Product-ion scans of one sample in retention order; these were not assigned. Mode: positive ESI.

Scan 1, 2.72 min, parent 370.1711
ProductMz|Relative
86.0959|1.000
110.0706|0.045
132.1013|0.578

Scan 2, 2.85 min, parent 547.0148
ProductMz|Relative
216.9922|0.298
235.0024|0.323
239.0133|0.292
267.0084|0.274
283.0029|0.397
310.9980|0.941
329.0085|0.404
336.9776|0.444
354.9878|0.911
372.9982|1.000

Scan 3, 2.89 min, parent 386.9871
ProductMz|Relative
168.9807|0.076
179.0164|0.080
185.0921|0.068
186.9910|0.334
192.0647|0.069
205.0013|0.332
207.0886|0.233
223.0421|1.000
230.9815|0.243
248.9914|0.247

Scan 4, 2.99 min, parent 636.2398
ProductMz|Relative
130.0652|0.088
157.0760|0.147
158.0597|0.123
175.0862|0.801
195.0654|0.077
203.0812|1.000
204.0651|0.049
221.0919|0.176
362.1537|0.052
595.2830|0.044

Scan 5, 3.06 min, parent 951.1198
ProductMz|Relative
344.0681|0.041
362.0763|0.223
403.0916|0.079
474.1288|0.203
492.1393|1.000

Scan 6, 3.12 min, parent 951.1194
ProductMz|Relative
344.0647|0.058
362.0763|0.194
403.0925|0.084
456.1185|0.059
474.1292|0.182
492.1394|1.000

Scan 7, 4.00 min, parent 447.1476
ProductMz|Relative
86.0963|0.104
138.1776|0.060
216.2652|0.058
315.1059|0.105
447.1477|1.000

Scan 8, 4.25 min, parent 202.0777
ProductMz|Relative
86.0959|1.000
131.0851|0.106
132.1017|0.138
142.0773|0.118
202.0768|0.096

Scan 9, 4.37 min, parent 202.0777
ProductMz|Relative
86.0959|1.000
132.1014|0.140
173.5081|0.295

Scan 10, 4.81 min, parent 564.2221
ProductMz|Relative
115.0866|0.041
133.0972|0.052
160.0065|0.049
198.0220|1.000
252.0689|0.135
270.0796|0.562
384.1584|0.050
402.1678|0.057

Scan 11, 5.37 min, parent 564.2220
ProductMz|Relative
115.0859|0.041
133.0965|0.064
160.0065|0.042
198.0216|1.000
252.0686|0.117
270.0796|0.542
384.1572|0.058
402.1705|0.044

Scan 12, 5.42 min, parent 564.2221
ProductMz|Relative
115.0863|0.047
133.0969|0.055
160.0063|0.057
198.0217|1.000
252.0687|0.102
270.0793|0.468
384.1582|0.059
402.1687|0.054

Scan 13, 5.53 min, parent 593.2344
ProductMz|Relative
146.0594|0.102
155.0703|0.122
188.0702|1.000
205.0968|0.100
227.0908|0.205
269.0805|0.314

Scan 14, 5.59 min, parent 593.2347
ProductMz|Relative
146.0599|0.095
155.0699|0.143
188.0705|1.000
205.0974|0.058
227.0914|0.199
269.0811|0.175

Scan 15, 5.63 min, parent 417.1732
ProductMz|Relative
191.1040|0.114
203.0520|0.048
237.1094|1.000
255.0650|0.097
255.1199|0.082
399.1632|0.205
417.1753|0.051

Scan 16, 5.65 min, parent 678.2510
ProductMz|Relative
146.0597|0.085
188.0704|1.000
205.0970|0.108

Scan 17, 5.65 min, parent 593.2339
ProductMz|Relative
146.0595|0.106
155.0698|0.100
188.0704|1.000
205.0973|0.066
227.0911|0.162
269.0815|0.155

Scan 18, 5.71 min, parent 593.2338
ProductMz|Relative
146.0599|0.101
155.0699|0.077
188.0705|1.000
205.0971|0.080
227.0916|0.166
269.0812|0.104

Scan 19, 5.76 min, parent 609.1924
ProductMz|Relative
146.0597|0.122
188.0704|1.000
205.0966|0.074
285.0758|0.067

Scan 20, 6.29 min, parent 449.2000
ProductMz|Relative
86.0959|0.060
126.1575|0.066
126.9437|0.062
264.2927|0.053
287.0558|0.232
360.7345|0.062
449.1992|1.000

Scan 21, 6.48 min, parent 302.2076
ProductMz|Relative
86.0960|1.000
104.0216|0.059
117.1376|0.055
141.0382|0.064

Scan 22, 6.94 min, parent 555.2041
ProductMz|Relative
204.0882|0.066
216.0877|0.541
230.1016|0.047
240.0866|0.044
268.0833|0.041
300.1091|1.000
333.1292|0.051
343.1169|0.048
361.1243|0.107
393.1520|0.222

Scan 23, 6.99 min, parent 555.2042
ProductMz|Relative
216.0874|0.496
240.0867|0.064
300.1088|1.000
333.1288|0.042
361.1244|0.073
375.1396|0.063
393.1512|0.213

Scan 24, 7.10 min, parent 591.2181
ProductMz|Relative
123.0439|0.106
147.0436|1.000
164.0702|0.317
165.0539|0.225
180.0973|0.051
197.1915|0.048
206.0815|0.055

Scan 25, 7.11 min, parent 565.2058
ProductMz|Relative
116.0696|0.053
125.8677|0.049
160.0059|0.068
173.9179|0.049
198.0215|1.000
252.0683|0.134
270.0793|0.317
348.9134|0.054
379.0789|0.056
427.1062|0.053

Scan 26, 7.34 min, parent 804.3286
ProductMz|Relative
85.0280|0.062
121.0642|0.049
149.0592|0.442
177.0539|0.109
181.0854|0.976
193.0857|0.128
209.0803|1.000
224.1123|0.201

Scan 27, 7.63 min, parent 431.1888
ProductMz|Relative
86.0959|0.081
201.0871|0.041
269.0808|1.000
269.1349|0.091
431.1897|0.558

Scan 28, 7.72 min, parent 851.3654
ProductMz|Relative
173.1321|0.051
191.1430|0.060
203.0525|1.000
393.1898|0.375
437.1796|0.483

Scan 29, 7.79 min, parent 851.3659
ProductMz|Relative
173.1323|0.060
191.1421|0.042
203.0524|1.000
393.1889|0.372
437.1797|0.477

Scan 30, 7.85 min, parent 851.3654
ProductMz|Relative
173.1325|0.058
191.1430|0.054
203.0526|1.000
393.1884|0.327
437.1784|0.466

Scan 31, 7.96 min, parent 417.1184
ProductMz|Relative
86.0961|0.121
107.9510|0.050
133.1273|0.043
255.0652|1.000

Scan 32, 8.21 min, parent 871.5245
ProductMz|Relative
185.0915|0.167
200.1025|0.302
202.1181|0.131
212.1022|0.166
260.1967|0.127
283.1398|0.347
313.1509|0.283
396.1879|1.000
414.1980|0.394
495.2563|0.373

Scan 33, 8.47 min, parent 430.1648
ProductMz|Relative
98.0596|0.066
160.0060|0.396
198.0219|1.000
198.0428|0.049
214.0544|0.061
234.0594|0.050
252.0687|0.116

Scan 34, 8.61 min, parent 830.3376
ProductMz|Relative
247.9975|0.295
250.0648|0.415
267.0674|0.263
268.0754|0.867
292.0755|0.224
310.0858|0.264
322.0866|0.419
334.0863|0.419
340.0971|0.250
346.0863|1.000

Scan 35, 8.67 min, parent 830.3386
ProductMz|Relative
247.9975|0.555
250.0649|0.402
268.0754|0.839
280.0757|0.432
292.0758|0.332
298.0860|0.370
322.0864|1.000
340.0967|0.529
346.0861|0.382
376.0969|0.339

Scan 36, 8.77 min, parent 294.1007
ProductMz|Relative
156.0663|0.108
193.1898|0.125
207.0810|0.125
235.0748|0.145
239.0683|0.119
267.0645|1.000
279.0657|0.325

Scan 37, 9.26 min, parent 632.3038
ProductMz|Relative
87.0549|0.092
231.1127|0.305
259.1071|0.230
328.1288|0.144
345.1556|0.081
373.1509|1.000
399.1663|0.055
418.6567|0.040
444.1879|0.146
451.5401|0.050

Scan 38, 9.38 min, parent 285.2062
ProductMz|Relative
239.0699|0.078
242.0568|0.261
267.0649|1.000
270.0521|0.606

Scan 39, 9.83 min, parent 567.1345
ProductMz|Relative
109.0282|0.040
153.0177|1.000
235.1678|0.043
255.2086|0.054
273.2213|0.050
284.3404|0.041
301.0703|0.284
431.7656|0.047
504.6605|0.043

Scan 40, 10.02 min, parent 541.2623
ProductMz|Relative
121.0279|0.043
224.0146|0.018
255.0646|0.038
331.0993|0.101
372.8358|0.016
409.9472|0.016
495.0972|0.019
541.2614|1.000

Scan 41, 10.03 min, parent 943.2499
ProductMz|Relative
153.0181|1.000
179.0338|0.090
191.0340|0.224
195.0293|0.078
219.0292|0.236
261.0399|0.118
341.1032|0.263
493.1147|0.074
517.1152|0.078
601.1384|0.355

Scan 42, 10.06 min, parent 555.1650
ProductMz|Relative
268.0724|0.342
269.0801|0.216
295.0962|0.781
299.0911|1.000
373.0699|0.096
387.0875|0.143
388.0942|0.329
415.1176|0.152
523.1413|0.159
555.1636|0.849

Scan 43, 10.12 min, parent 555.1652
ProductMz|Relative
268.0725|0.331
269.0806|0.231
295.0965|0.551
299.0913|1.000
387.0861|0.142
388.0946|0.315
415.1184|0.104
419.1136|0.112
523.1398|0.135
555.1592|0.723

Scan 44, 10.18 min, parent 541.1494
ProductMz|Relative
121.0282|0.043
255.0654|0.125
269.0809|0.786
295.0967|1.000
383.0916|0.247
398.1151|0.562
405.0970|0.044
415.1179|0.101
523.1385|0.089

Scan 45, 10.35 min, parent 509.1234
ProductMz|Relative
121.0278|0.070
255.0649|1.000
271.0602|0.122
371.0909|0.066
383.0913|0.284
384.0991|0.566
389.1015|0.082
509.1231|0.261

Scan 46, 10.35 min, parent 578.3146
ProductMz|Relative
147.0430|0.061
177.0540|0.027
237.0818|0.034
371.7323|0.019
516.3155|0.045
524.2787|0.048
542.2933|0.117
560.3041|0.170
578.3141|1.000

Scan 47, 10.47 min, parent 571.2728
ProductMz|Relative
245.0628|0.044
305.1737|0.066
305.2096|0.157
323.2209|0.323
365.2339|0.066
467.2633|0.181
485.2744|0.430
509.2759|0.577
527.2845|1.000
553.2656|0.282

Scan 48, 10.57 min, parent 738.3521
ProductMz|Relative
558.2860|0.124
576.2981|1.000

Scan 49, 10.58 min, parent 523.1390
ProductMz|Relative
255.0653|0.292
269.0809|0.823
359.0910|0.071
383.0915|0.438
398.1153|1.000
403.0818|0.392
461.1023|0.088
477.0983|0.061
479.1125|0.171
523.1350|0.247

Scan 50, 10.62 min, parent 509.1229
ProductMz|Relative
329.0660|0.033
331.0806|0.047
371.0926|0.052
373.0702|0.690
509.1225|1.000

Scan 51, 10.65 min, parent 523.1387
ProductMz|Relative
255.0648|0.129
269.0803|0.514
373.0708|0.228
383.0909|0.249
384.0988|0.145
387.0864|0.530
388.0938|1.000
398.1146|0.428
403.0767|0.067
523.1364|0.371

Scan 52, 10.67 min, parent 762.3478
ProductMz|Relative
224.1104|0.052
231.0432|0.085
242.1204|0.239
275.1999|0.093
324.1985|0.065
344.1396|0.411
345.1481|0.057
350.2141|0.192
453.2411|1.000
525.2616|0.073

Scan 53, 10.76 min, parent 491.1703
ProductMz|Relative
83.9171|0.061
107.4635|0.056
139.6447|0.055
173.5002|0.352
173.5192|0.242
177.4655|0.051
250.5672|0.077
491.1705|1.000

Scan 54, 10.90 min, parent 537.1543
ProductMz|Relative
81.0129|0.041
193.1782|0.043
213.0889|0.057
269.0803|0.864
295.3369|0.047
316.2267|0.056
383.0909|0.473
398.1144|1.000
417.1018|0.050

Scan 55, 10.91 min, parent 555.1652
ProductMz|Relative
121.0281|0.083
255.0650|0.384
269.0806|0.734
281.0807|0.160
283.0598|0.099
295.0963|1.000
299.0547|0.177
383.0911|0.189
398.1145|0.387
415.1173|0.105

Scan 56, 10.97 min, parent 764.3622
ProductMz|Relative
231.0429|0.067
242.1205|0.251
277.2159|0.143
295.2266|0.068
335.2033|0.069
344.1398|0.558
345.1476|0.065
352.2301|0.222
455.2570|1.000
527.2781|0.065

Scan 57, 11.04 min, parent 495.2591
ProductMz|Relative
109.0277|0.435
117.0544|0.357
121.0282|0.508
141.0541|0.532
193.1579|0.429
233.0446|0.699
286.2620|0.364
309.0757|1.000
377.1951|0.709
463.0827|0.790

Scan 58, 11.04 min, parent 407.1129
ProductMz|Relative
120.0448|0.071
121.0277|0.258
148.8285|0.056
210.1481|0.135
224.0729|0.057
252.0624|0.093
269.0808|0.325
287.0577|0.107
287.0912|1.000

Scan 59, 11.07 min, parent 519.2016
ProductMz|Relative
165.0291|0.030
271.0421|0.056
271.1299|0.148
519.2006|1.000

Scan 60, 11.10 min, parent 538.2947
ProductMz|Relative
118.0855|0.171
143.0268|0.549
168.0585|0.166
201.0923|0.246
202.1008|0.100
417.2219|0.097
435.2320|0.102
461.2708|0.225
476.2940|0.791
494.3049|1.000

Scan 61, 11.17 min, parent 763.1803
ProductMz|Relative
255.0645|0.128
371.0905|0.246
383.0904|0.105
509.1213|0.276
531.1069|0.087
627.1277|0.040
637.1489|0.731
763.1797|1.000

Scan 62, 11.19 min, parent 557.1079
ProductMz|Relative
121.0279|1.000
309.0758|0.115
467.1121|0.051

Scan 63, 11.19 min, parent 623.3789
ProductMz|Relative
90.9224|0.051
130.1159|0.055
407.2945|0.584
425.3060|0.371
443.3155|1.000

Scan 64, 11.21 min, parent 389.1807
ProductMz|Relative
81.0697|0.457
93.0695|0.443
135.0805|0.407
147.1160|0.574
161.1332|0.414
171.1170|0.397
175.1106|1.000
189.1276|0.824
199.1114|0.598
217.1224|0.870

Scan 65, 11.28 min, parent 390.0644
ProductMz|Relative
153.0177|1.000
171.0293|0.045
196.0423|0.198
372.0535|0.071

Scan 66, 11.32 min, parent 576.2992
ProductMz|Relative
145.0853|0.022
237.0811|0.022
486.2633|0.024
496.2854|0.027
512.2830|0.061
514.2975|0.062
530.2971|0.021
540.2775|0.114
558.2883|0.250
576.2987|1.000

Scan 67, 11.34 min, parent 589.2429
ProductMz|Relative
122.0267|0.062
127.0389|0.061
165.0907|0.042
197.0629|1.000
221.1530|0.040
253.1261|0.187
269.0846|0.409
286.1110|0.504

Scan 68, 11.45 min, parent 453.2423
ProductMz|Relative
107.0853|0.067
187.1475|0.074
199.1492|0.070
216.0544|0.055
224.1093|0.172
242.1207|1.000
282.1523|0.105
344.1404|0.294
350.2148|0.076
418.1152|0.055

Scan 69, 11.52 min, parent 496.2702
ProductMz|Relative
267.0655|0.137
273.0597|0.047
447.2164|0.867
464.2435|1.000

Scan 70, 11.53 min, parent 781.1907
ProductMz|Relative
255.0650|0.283
281.0807|1.000
383.0909|0.104
384.0988|0.087
401.1018|0.079

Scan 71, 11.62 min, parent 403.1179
ProductMz|Relative
93.0833|0.048
121.0278|1.000
225.9368|0.058
226.0428|0.052
267.0661|0.099

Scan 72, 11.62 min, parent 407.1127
ProductMz|Relative
246.8882|0.031
255.0639|0.134
267.0637|0.103
303.2591|0.032
407.1111|1.000

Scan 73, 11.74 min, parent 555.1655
ProductMz|Relative
121.0278|1.000
255.0646|0.271
268.0725|0.134
269.0449|0.129
269.0805|0.701
295.0965|0.669
299.0909|0.549
388.0920|0.158
419.1125|0.257
555.1596|0.318

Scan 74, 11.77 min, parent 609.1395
ProductMz|Relative
121.0280|0.136
337.0705|0.771
369.0969|1.000
489.1141|0.066

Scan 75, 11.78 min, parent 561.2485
ProductMz|Relative
89.6479|0.028
104.7339|0.026
134.1637|0.029
173.4989|0.155
173.5183|0.167
263.0277|0.033
561.2481|1.000

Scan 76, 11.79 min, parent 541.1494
ProductMz|Relative
121.0277|0.107
217.1216|0.069
255.0648|0.485
269.0804|0.473
281.0805|1.000
383.0910|0.417
384.0989|0.386
401.1018|0.104
405.0965|0.077
523.1359|0.130

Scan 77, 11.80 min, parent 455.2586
ProductMz|Relative
161.1323|0.040
187.1474|0.042
216.0555|0.053
224.1100|0.182
242.1206|1.000
344.1402|0.419
352.2314|0.161
455.2574|0.133

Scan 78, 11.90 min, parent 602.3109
ProductMz|Relative
231.0430|0.170
242.1204|0.366
277.2155|0.114
309.1883|0.108
326.2143|0.194
334.2188|0.096
344.1396|0.435
352.2300|0.386
409.2521|0.135
455.2571|1.000

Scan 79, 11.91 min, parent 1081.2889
ProductMz|Relative
121.0278|0.697
255.0650|1.000
269.0802|0.090
295.0964|0.649
398.1179|0.041
415.1177|0.179
421.1287|0.172
523.1395|0.156

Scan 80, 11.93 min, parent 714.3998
ProductMz|Relative
257.0835|0.110
266.0670|0.169
267.0677|1.000
271.0627|0.098
284.0784|0.171
285.0780|0.394
348.1497|0.102
349.1459|0.456
366.1560|0.095
367.1564|0.350

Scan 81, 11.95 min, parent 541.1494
ProductMz|Relative
121.0281|0.911
155.0101|0.046
255.0650|1.000
269.0804|0.073
295.0963|0.904
415.1177|0.065
421.1276|0.049
523.1384|0.056

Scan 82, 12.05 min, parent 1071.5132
ProductMz|Relative
184.1348|0.042
273.0539|0.044
297.2521|0.044
299.1965|0.155
362.7416|0.050
371.0809|0.045
443.2422|0.056
461.2518|0.186
503.2614|1.000
547.2505|0.725

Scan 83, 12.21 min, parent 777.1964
ProductMz|Relative
255.0648|1.000
255.0957|0.040
269.0804|0.936
383.0911|0.867
384.0985|0.692
523.1395|0.665
762.8054|0.048

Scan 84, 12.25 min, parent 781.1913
ProductMz|Relative
121.0280|0.053
255.0649|0.438
281.0807|1.000
383.0916|0.250
384.0988|0.073
401.1024|0.143
509.1230|0.068

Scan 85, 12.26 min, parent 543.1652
ProductMz|Relative
255.0652|1.000
281.0808|0.882
407.1122|0.056
417.1328|0.245

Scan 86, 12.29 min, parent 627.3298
ProductMz|Relative
120.9817|0.025
301.1176|0.074
319.3148|0.025
497.2648|0.130
609.3119|0.047
627.3279|1.000

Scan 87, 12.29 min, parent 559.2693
ProductMz|Relative
293.0804|0.096
319.0955|0.219
343.0954|0.072
345.1131|0.052
357.1106|0.061
385.1447|0.039
387.1588|0.095
464.1795|0.038
477.1897|0.044
559.2676|1.000

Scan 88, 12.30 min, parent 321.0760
ProductMz|Relative
240.8579|0.018
250.0632|0.017
306.0520|0.139
321.0754|1.000

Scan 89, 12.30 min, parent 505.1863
ProductMz|Relative
89.3969|0.049
148.5120|0.099
173.5031|0.126
173.5184|0.063
212.6521|0.047
285.4244|0.053
423.3260|0.172
505.1862|1.000

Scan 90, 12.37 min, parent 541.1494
ProductMz|Relative
121.0279|1.000
255.0652|0.128
269.0805|0.990
281.0806|0.822
401.1030|0.075
421.1287|0.053

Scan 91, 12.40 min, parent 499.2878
ProductMz|Relative
185.1060|0.052
195.0024|1.000
306.2775|0.085
337.2321|0.061
338.2388|0.108
416.3748|0.056

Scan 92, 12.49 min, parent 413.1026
ProductMz|Relative
101.6629|0.048
111.7332|0.047
148.5151|0.110
148.5261|0.059
173.5037|0.152
413.1016|1.000

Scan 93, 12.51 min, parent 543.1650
ProductMz|Relative
255.0649|0.073
267.0650|1.000
269.0807|0.707
385.1087|0.085
403.1165|0.126
407.1124|0.127

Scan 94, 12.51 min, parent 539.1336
ProductMz|Relative
255.0650|0.238
269.0806|1.000
271.0599|0.275
306.2793|0.137
399.0326|0.114
399.0865|0.892
400.0940|0.735
431.7460|0.073
480.7641|0.066
539.1322|0.395

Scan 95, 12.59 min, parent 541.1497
ProductMz|Relative
121.0279|1.000
233.0441|0.047
255.0647|0.076
255.2915|0.043
269.0806|0.595
281.0807|0.420
308.0776|0.044
403.0808|0.086
479.1109|0.054
523.1055|0.141

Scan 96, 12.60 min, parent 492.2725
ProductMz|Relative
302.2476|0.249
320.2583|1.000

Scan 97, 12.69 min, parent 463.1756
ProductMz|Relative
98.9835|0.044
192.9212|0.045
235.1557|0.045
254.9993|0.048
417.1696|0.131
419.1491|0.053
435.1813|0.071
445.1641|0.134
463.1750|1.000

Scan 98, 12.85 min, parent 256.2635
ProductMz|Relative
82.0861|0.049
88.0753|0.138
256.2634|1.000

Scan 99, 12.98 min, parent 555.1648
ProductMz|Relative
121.0278|0.462
267.0653|0.049
269.0805|1.000
295.0963|0.841
415.1174|0.064

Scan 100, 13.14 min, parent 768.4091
ProductMz|Relative
397.3106|0.109
464.2995|0.087
466.3138|0.116
482.3089|0.381
484.3244|0.106
500.3201|0.233
567.3250|0.316
585.3359|1.000
603.3471|0.504
657.3579|0.153

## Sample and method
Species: Sorghum bicolor
Mass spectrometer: Orbitrap Fusion
Sample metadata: material: root; method: HSS T3 reversed-phase LC, positive ESI, Orbitrap Fusion; strain: accession PI56
Dataset: Sorghum Root Metabolomics
